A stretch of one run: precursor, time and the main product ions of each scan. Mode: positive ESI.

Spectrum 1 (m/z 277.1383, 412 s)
• 277.1377 — 9999
• 156.0370 — 2143
• 149.0121 — 627
• 167.0268 — 372
• 121.1006 — 305
• 93.0750 — 243
• 157.0381 — 196
• 147.0311 — 188
• 203.0228 — 173
• 97.0286 — 164
• 177.0085 — 155
• 165.0427 — 141
• 252.9622 — 138
• 198.9600 — 135

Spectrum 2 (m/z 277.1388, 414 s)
• 277.1363 — 9999
• 156.0375 — 3181
• 149.0146 — 2829
• 234.9514 — 2293
• 223.0675 — 826
• 136.1252 — 640
• 252.9592 — 599
• 177.0064 — 579
• 213.9262 — 579
• 123.1132 — 537
• 216.9309 — 537
• 231.9281 — 537
• 158.9973 — 517
• 258.0540 — 496

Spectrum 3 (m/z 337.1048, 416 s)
• 337.1026 — 9999
• 294.8885 — 630
• 267.1602 — 609
• 294.9306 — 609
• 335.2326 — 609
• 312.9420 — 567
• 269.9297 — 546
• 316.8967 — 546
• 328.8892 — 546
• 330.8806 — 546
• 168.1408 — 525
• 190.9707 — 525
• 316.3916 — 525
• 306.8517 — 504

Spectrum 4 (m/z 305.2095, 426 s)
• 305.2075 — 9999
• 300.1626 — 1589
• 290.0854 — 1422
• 267.9147 — 1339
• 297.9276 — 1297
• 90.9749 — 1255
• 266.0662 — 1213
• 249.0452 — 1046
• 281.0840 — 962
• 213.0438 — 920
• 76.0304 — 879
• 262.8986 — 837
• 265.0850 — 837
• 268.9887 — 837

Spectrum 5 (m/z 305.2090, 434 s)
• 290.0809 — 9999
• 229.0849 — 7406
• 238.9939 — 7035
• 259.0953 — 6664
• 222.9248 — 5927
• 293.8784 — 5927
• 270.0824 — 5556
• 264.9474 — 5185
• 303.2070 — 4814
• 281.9243 — 4260
• 300.9109 — 4260
• 283.0475 — 3889
• 106.0341 — 3703
• 243.0792 — 3703

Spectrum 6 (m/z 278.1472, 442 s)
• 278.1450 — 9999
• 156.0380 — 2165
• 83.0857 — 2047
• 111.0178 — 1614
• 221.1031 — 1614
• 230.8867 — 1614
• 95.0858 — 1221
• 131.0016 — 1102
• 271.1006 — 1063
• 151.1526 — 984
• 185.9132 — 984
• 198.9599 — 984
• 259.2395 — 984
• 165.1310 — 945

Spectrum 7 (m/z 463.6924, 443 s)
• 463.6908 — 9999
• 130.0493 — 6323
• 426.1732 — 2541
• 459.2255 — 1848
• 447.6754 — 1555
• 460.2195 — 1533
• 84.0460 — 1407
• 243.1224 — 1261
• 369.1574 — 1197
• 102.0551 — 1177
• 285.0952 — 1155
• 155.0075 — 987
• 177.0368 — 924
• 383.1544 — 861

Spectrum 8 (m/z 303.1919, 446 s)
• 303.1934 — 9999
• 265.7496 — 1821
• 279.9073 — 1538
• 200.0445 — 1457
• 271.9285 — 1377
• 177.0420 — 1255
• 193.9428 — 1133
• 250.9382 — 1093
• 269.9145 — 1053
• 278.9297 — 1053
• 284.1675 — 1053
• 290.7946 — 1012
• 293.0852 — 972
• 251.9125 — 890

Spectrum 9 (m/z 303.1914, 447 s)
• 299.9045 — 9999
• 270.9100 — 7142
• 176.8923 — 6904
• 194.9114 — 6904
• 178.8973 — 6189
• 225.0289 — 5237
• 230.9236 — 5237
• 117.9794 — 5000
• 278.9399 — 5000
• 260.1010 — 4762
• 227.8787 — 4521
• 166.8714 — 4284
• 202.8183 — 3810
• 217.0517 — 3810

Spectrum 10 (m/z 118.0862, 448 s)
• 118.0850 — 9999
• 114.9645 — 915

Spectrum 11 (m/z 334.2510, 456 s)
• 280.2650 — 9999
• 263.2367 — 3806
• 316.2369 — 3496
• 245.2257 — 2920
• 334.2495 — 2832
• 281.2656 — 2345
• 179.1796 — 2080
• 258.0964 — 1947
• 123.1154 — 1903
• 249.9418 — 1814
• 325.8783 — 1681
• 308.9043 — 1460
• 317.1132 — 1460
• 112.1112 — 1372

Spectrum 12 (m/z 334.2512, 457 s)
• 149.0589 — 9999
• 332.2691 — 6620
• 332.0885 — 6479
• 266.9510 — 5351
• 212.0711 — 4506
• 84.0879 — 4226
• 299.9044 — 4226
• 301.8925 — 4084
• 281.0769 — 3803
• 128.1052 — 3662
• 305.2225 — 3662
• 298.0979 — 3520
• 161.0609 — 3381
• 308.9147 — 3381

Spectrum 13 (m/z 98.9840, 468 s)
• 98.9837 — 9999
• 87.0048 — 1503
• 96.0074 — 925
• 88.0979 — 693
• 97.0065 — 693
• 88.0238 — 636

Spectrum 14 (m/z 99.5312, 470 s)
• 87.0031 — 9999
• 97.0126 — 9718
• 96.0099 — 4649

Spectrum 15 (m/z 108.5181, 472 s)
• 98.0134 — 9999
• 87.0045 — 9062
• 97.0166 — 9062
• 95.0295 — 7187

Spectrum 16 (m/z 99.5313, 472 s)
• 87.9839 — 9999
• 87.0042 — 6483

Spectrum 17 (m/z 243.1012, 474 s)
• 243.0974 — 9999
• 213.9729 — 3271
• 236.9932 — 3271
• 189.0544 — 3232
• 136.9319 — 2556
• 172.9528 — 1766
• 191.0419 — 1316
• 218.9938 — 1278
• 218.0613 — 1241
• 187.0416 — 1128
• 177.9563 — 977
• 201.1859 — 940
• 212.1415 — 940
• 152.0633 — 902

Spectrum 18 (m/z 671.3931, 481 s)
• 349.1416 — 9999
• 345.2377 — 6957
• 346.2440 — 3647
• 243.1711 — 3427
• 125.0560 — 2683
• 350.1424 — 2243
• 81.0314 — 1207
• 244.1798 — 1116
• 163.1477 — 628
• 261.1847 — 610
• 183.0985 — 530
• 347.2433 — 524
• 107.0875 — 396
• 348.7335 — 274

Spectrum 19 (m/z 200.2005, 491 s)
• 200.2045 — 9999
• 176.9764 — 1666
• 175.9708 — 1235
• 188.0580 — 1149
• 156.0243 — 948
• 138.0108 — 804
• 157.9692 — 804
• 85.0271 — 776
• 176.0429 — 747
• 192.9810 — 747
• 117.9555 — 718
• 145.1013 — 718
• 169.9516 — 661
• 160.9658 — 603

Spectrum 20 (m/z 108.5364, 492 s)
• 88.0213 — 9999
• 96.0115 — 7880
• 104.0353 — 7270
• 98.0696 — 5454

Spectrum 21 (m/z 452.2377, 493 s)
• 285.0992 — 9999
• 452.2367 — 8930
• 324.1172 — 3999
• 267.0892 — 2790
• 371.2032 — 2651
• 450.2864 — 1721
• 371.3698 — 1675
• 335.2540 — 1628
• 294.3624 — 1534
• 397.3857 — 1534
• 267.0635 — 1488
• 382.8770 — 1395
• 123.1223 — 1349
• 229.0847 — 1256

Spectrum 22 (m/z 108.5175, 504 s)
• 96.0059 — 9999
• 87.0034 — 8910
• 86.0089 — 8041
• 98.0184 — 6523

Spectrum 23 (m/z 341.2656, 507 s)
• 341.2638 — 9999
• 210.0265 — 1065
• 194.9089 — 976
• 311.8930 — 976
• 320.9097 — 976
• 339.3036 — 947
• 292.9277 — 887
• 111.9269 — 799
• 305.8830 — 769
• 181.0254 — 740
• 276.8657 — 740
• 330.1717 — 740
• 164.0414 — 680
• 308.0226 — 651

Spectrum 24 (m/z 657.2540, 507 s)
• 657.2586 — 9999
• 597.2347 — 8432
• 569.2332 — 2800
• 598.2400 — 2153
• 468.1782 — 1385
• 570.2497 — 1160
• 571.2405 — 1160
• 597.1824 — 1144
• 467.1730 — 1054
• 481.1424 — 1039
• 469.1927 — 994
• 439.1480 — 918
• 441.1908 — 903
• 497.1843 — 903

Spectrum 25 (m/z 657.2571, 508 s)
• 657.2563 — 9999
• 597.2360 — 7397
• 598.2402 — 4223
• 569.2383 — 1926
• 496.1689 — 1858
• 599.2438 — 1470
• 497.1732 — 1368
• 468.1800 — 1030
• 439.1419 — 929
• 654.2951 — 878
• 442.2028 — 845
• 471.1828 — 845
• 527.2338 — 810
• 551.7574 — 810

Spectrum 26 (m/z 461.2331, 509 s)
• 461.2320 — 9999
• 299.1161 — 3276
• 322.1119 — 1970
• 300.1231 — 1049
• 219.0754 — 878
• 331.1272 — 835
• 424.0054 — 835
• 404.8310 — 728
• 452.3445 — 728
• 320.8957 — 685
• 457.2047 — 685
• 294.1062 — 664
• 335.2574 — 664
• 403.0194 — 664

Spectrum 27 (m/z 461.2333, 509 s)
• 458.3466 — 9999
• 127.0432 — 5417
• 412.2623 — 4585
• 263.0966 — 4375
• 322.1182 — 4168
• 357.7976 — 4168
• 283.1100 — 3958
• 375.3554 — 3854
• 171.0862 — 3647
• 343.1264 — 3543
• 437.4746 — 3543
• 370.8875 — 3229
• 147.0489 — 3126
• 290.8918 — 3126

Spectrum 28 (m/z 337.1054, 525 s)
• 337.1033 — 9999
• 272.8893 — 1144
• 327.8876 — 1033
• 254.1393 — 959
• 200.0470 — 886
• 246.9220 — 886
• 247.9288 — 886
• 270.8175 — 886
• 97.0754 — 775
• 304.8463 — 738
• 263.1116 — 701
• 297.0558 — 701
• 322.3812 — 701
• 210.9047 — 664

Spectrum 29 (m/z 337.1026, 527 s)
• 337.1043 — 9999
• 314.9159 — 1086
• 143.9868 — 926
• 317.1411 — 862
• 312.9844 — 831
• 323.9859 — 831
• 329.8621 — 831
• 295.8892 — 735
• 308.1643 — 735
• 97.0992 — 703
• 310.9082 — 703
• 266.9427 — 671
• 185.0580 — 639
• 205.0377 — 639

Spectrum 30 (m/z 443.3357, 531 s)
• 443.3328 — 9999
• 403.1868 — 4348
• 404.1870 — 1169
• 423.2986 — 702
• 441.4986 — 565
• 352.8546 — 546
• 177.1690 — 507
• 190.0388 — 507
• 343.2289 — 507
• 202.0743 — 487
• 277.2115 — 487
• 398.8432 — 487
• 412.8645 — 487
• 353.2953 — 448

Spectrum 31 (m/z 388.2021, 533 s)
• 388.2035 — 9999
• 241.2143 — 8295
• 297.0955 — 2463
• 242.2171 — 1883
• 335.2599 — 1522
• 284.9227 — 1449
• 241.1873 — 1377
• 222.0858 — 1340
• 297.1505 — 1340
• 230.8810 — 1232
• 279.0889 — 1232
• 285.1025 — 1232
• 356.9477 — 1232
• 373.6889 — 1232

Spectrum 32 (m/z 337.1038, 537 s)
• 337.0995 — 9999
• 199.0715 — 1438
• 192.9822 — 1333
• 243.0612 — 1333
• 314.9320 — 1333
• 133.9859 — 1228
• 177.0544 — 1193
• 335.1489 — 1123
• 335.1981 — 1123
• 331.7792 — 983
• 258.0994 — 947
• 307.1821 — 912
• 308.9128 — 912
• 130.9805 — 877

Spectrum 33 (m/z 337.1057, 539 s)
• 337.1040 — 9999
• 335.1470 — 2114
• 335.1722 — 1684
• 330.3976 — 1255
• 216.0471 — 1075
• 234.1365 — 1075
• 152.9527 — 1039
• 211.9395 — 1039
• 181.0102 — 1003
• 275.2069 — 1003
• 84.9494 — 932
• 174.9163 — 932
• 308.3345 — 932
• 330.9151 — 896

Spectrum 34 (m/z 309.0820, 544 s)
• 147.1179 — 9999
• 309.0787 — 3039
• 148.1218 — 1926
• 132.0933 — 1025
• 133.0962 — 630
• 149.1221 — 574
• 202.8987 — 552
• 278.1783 — 439
• 119.0863 — 405
• 105.0693 — 383
• 175.9027 — 383
• 181.0636 — 360
• 282.9146 — 360
• 246.8832 — 349

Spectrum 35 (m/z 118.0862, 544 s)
• 118.0832 — 9999
• 77.9397 — 661

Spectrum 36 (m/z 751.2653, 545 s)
• 387.1270 — 9999
• 389.1263 — 2529
• 388.1302 — 1813
• 405.1374 — 1182
• 331.0644 — 1037
• 390.1317 — 682
• 407.1343 — 437
• 751.2595 — 428
• 333.0612 — 380
• 332.0721 — 314
• 428.1473 — 264
• 406.1475 — 261
• 311.0750 — 173
• 387.0090 — 163

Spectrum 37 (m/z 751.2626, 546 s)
• 387.1274 — 9999
• 388.1319 — 4904
• 389.1225 — 3149
• 331.0621 — 2051
• 333.0580 — 1479
• 390.1323 — 1311
• 405.1346 — 1289
• 147.1163 — 1099
• 711.8746 — 825
• 599.7156 — 803
• 605.2872 — 803
• 623.0972 — 761
• 296.8678 — 719
• 389.0797 — 676

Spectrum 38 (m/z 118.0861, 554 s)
• 118.0859 — 9999
• 78.9842 — 1108

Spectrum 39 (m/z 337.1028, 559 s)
• 337.1029 — 9999
• 272.0421 — 2180
• 229.0950 — 1659
• 314.9417 — 1611
• 335.2320 — 1611
• 291.8915 — 1470
• 331.9919 — 1327
• 314.6635 — 1232
• 335.0707 — 1090
• 329.8438 — 1042
• 310.9042 — 995
• 323.6798 — 900
• 333.1327 — 900
• 293.1533 — 853

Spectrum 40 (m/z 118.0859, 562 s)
• 118.0854 — 9999
• 81.7509 — 1020

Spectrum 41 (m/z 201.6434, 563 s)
• 179.1285 — 9999
• 199.1398 — 3877
• 188.1213 — 3745
• 177.0499 — 3083
• 190.1364 — 3039
• 189.1373 — 2202
• 170.0460 — 1542
• 176.9056 — 1454
• 198.0653 — 1322
• 161.0359 — 1189
• 157.0179 — 1057
• 185.9740 — 969
• 141.9283 — 925
• 115.9770 — 881

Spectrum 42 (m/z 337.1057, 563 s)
• 337.1031 — 9999
• 281.1854 — 1061
• 151.0942 — 893
• 325.8759 — 893
• 154.0202 — 782
• 150.8939 — 754
• 322.0610 — 754
• 215.0251 — 615
• 159.9919 — 586
• 290.8979 — 559
• 280.9980 — 531
• 179.0022 — 503
• 304.8908 — 503
• 320.9772 — 503

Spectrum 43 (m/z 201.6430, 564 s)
• 188.1343 — 9999
• 179.1274 — 3610
• 199.1410 — 2341
• 178.8193 — 1983
• 197.1443 — 1349
• 156.9893 — 1310
• 176.9266 — 1269
• 95.0460 — 1190
• 155.9642 — 1190
• 187.0620 — 1190
• 187.9320 — 1190
• 170.1121 — 992
• 190.1337 — 952
• 153.0199 — 912

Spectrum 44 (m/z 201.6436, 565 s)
• 190.1377 — 9999
• 155.9714 — 7646
• 178.0551 — 6274
• 199.1405 — 6078
• 152.0379 — 5292
• 188.1351 — 5292
• 177.9739 — 5097
• 174.9057 — 4902
• 143.0585 — 4707
• 179.1154 — 4707
• 168.0302 — 4509
• 200.1253 — 4509
• 170.1265 — 4314
• 177.0401 — 3921

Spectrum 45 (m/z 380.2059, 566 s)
• 380.2054 — 9999
• 299.1157 — 2368
• 281.1047 — 1046
• 336.8973 — 644
• 226.9594 — 483
• 329.8985 — 460
• 121.1026 — 437
• 123.1098 — 437
• 335.1944 — 437
• 317.1813 — 402
• 127.0397 — 379
• 300.9010 — 379
• 119.0759 — 368
• 163.0492 — 356

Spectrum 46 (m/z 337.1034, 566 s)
• 337.1009 — 9999
• 284.1723 — 1286
• 312.9937 — 1177
• 277.9905 — 1103
• 299.8968 — 1066
• 295.7389 — 1030
• 333.0751 — 1030
• 297.0778 — 992
• 313.3758 — 992
• 329.9252 — 992
• 315.6920 — 956
• 99.9873 — 882
• 209.9744 — 882
• 204.1287 — 735

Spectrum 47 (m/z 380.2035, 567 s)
• 380.2067 — 9999
• 299.1207 — 2142
• 281.1012 — 1723
• 335.1859 — 1227
• 317.1743 — 1102
• 85.0325 — 885
• 135.1158 — 730
• 336.1972 — 730
• 365.3844 — 699
• 265.2836 — 683
• 359.2124 — 590
• 314.8141 — 575
• 353.8476 — 559
• 121.1069 — 528

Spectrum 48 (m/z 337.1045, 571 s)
• 337.1068 — 9999
• 322.9117 — 1203
• 260.9171 — 1015
• 281.9062 — 1015
• 315.0774 — 1015
• 249.8808 — 977
• 327.8556 — 977
• 288.8956 — 940
• 320.8773 — 902
• 327.8891 — 902
• 294.9183 — 865
• 317.0979 — 827
• 158.9437 — 789
• 242.9034 — 789

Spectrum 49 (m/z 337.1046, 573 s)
• 337.1008 — 9999
• 184.0719 — 1804
• 269.9146 — 1568
• 273.8893 — 1294
• 315.1104 — 1177
• 288.8995 — 1098
• 300.8854 — 941
• 308.1670 — 941
• 195.9542 — 902
• 225.0444 — 902
• 298.8577 — 902
• 296.3335 — 863
• 153.9787 — 823
• 87.0441 — 784

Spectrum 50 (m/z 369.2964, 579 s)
• 369.2979 — 9999
• 278.9028 — 1510
• 330.3766 — 1510
• 342.8824 — 1510
• 343.8673 — 1368
• 222.9948 — 1321
• 345.8946 — 1321
• 123.1177 — 1273
• 270.9217 — 1085
• 309.8694 — 1085
• 331.1923 — 1085
• 187.0966 — 991
• 212.9224 — 991
• 346.9236 — 944

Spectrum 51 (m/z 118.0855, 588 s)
• 118.0855 — 9999
• 117.9594 — 1217
• 117.9311 — 524
• 116.9695 — 468
• 117.9799 — 337

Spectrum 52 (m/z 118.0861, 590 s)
• 118.0846 — 9999
• 76.9332 — 742
• 108.0195 — 696
• 94.9373 — 626
• 107.9713 — 603

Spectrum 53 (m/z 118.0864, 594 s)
• 118.0845 — 9999
• 94.0105 — 978
• 96.9928 — 978
• 92.9449 — 616
• 78.9291 — 543

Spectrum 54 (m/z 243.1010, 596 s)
• 243.1012 — 9999
• 220.9009 — 6284
• 189.0518 — 3463
• 238.9167 — 3271
• 174.9049 — 2436
• 200.0474 — 1732
• 201.0577 — 1732
• 161.0667 — 1667
• 133.9726 — 1539
• 177.0419 — 1539
• 241.2888 — 1539
• 187.0456 — 1475
• 229.8849 — 1475
• 212.1472 — 1410

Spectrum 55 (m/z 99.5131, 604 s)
• 88.0038 — 9999
• 97.0132 — 5151
• 98.0059 — 4848
• 96.0097 — 4394
• 87.0021 — 4091
• 97.0445 — 2878
• 81.9389 — 2727
• 96.8653 — 2273

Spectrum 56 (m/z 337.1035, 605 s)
• 337.1031 — 9999
• 331.2145 — 3813
• 335.2273 — 3361
• 332.2191 — 1554
• 290.0784 — 1214
• 308.9012 — 1214
• 335.1771 — 1186
• 313.1955 — 1074
• 254.8537 — 1045
• 134.9585 — 989
• 294.7217 — 932
• 295.1900 — 932
• 316.2414 — 904
• 286.8910 — 847

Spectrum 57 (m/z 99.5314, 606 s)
• 97.0113 — 9999
• 97.0271 — 6801
• 88.0213 — 4331
• 87.0060 — 2165

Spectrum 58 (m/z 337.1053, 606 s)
• 337.1046 — 9999
• 331.2174 — 3999
• 313.2046 — 3000
• 335.2166 — 2142
• 303.7186 — 1643
• 332.2113 — 1322
• 315.3702 — 1178
• 240.9549 — 964
• 304.2331 — 928
• 318.1377 — 928
• 283.1404 — 893
• 312.7392 — 893
• 207.9756 — 857
• 132.9850 — 785

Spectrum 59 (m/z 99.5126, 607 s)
• 99.5112 — 9999
• 97.5330 — 3410
• 88.0015 — 1705

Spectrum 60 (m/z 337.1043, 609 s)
• 337.1033 — 9999
• 331.2118 — 1731
• 335.2545 — 1346
• 302.7024 — 1250
• 257.9345 — 1186
• 249.8792 — 1025
• 256.9181 — 1025
• 324.2867 — 961
• 335.2266 — 929
• 297.3162 — 833
• 312.3839 — 801
• 314.3681 — 801
• 274.8826 — 769
• 310.8493 — 769

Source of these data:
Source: Citrus sinensis
MS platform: maXis 4G
Preparation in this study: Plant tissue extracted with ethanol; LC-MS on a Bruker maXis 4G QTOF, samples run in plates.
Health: Non-Survivor
Genotype: rootstock: Sour Orange
Strain: Parson Brown
Material: Leaf
Hlb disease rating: 1
Title: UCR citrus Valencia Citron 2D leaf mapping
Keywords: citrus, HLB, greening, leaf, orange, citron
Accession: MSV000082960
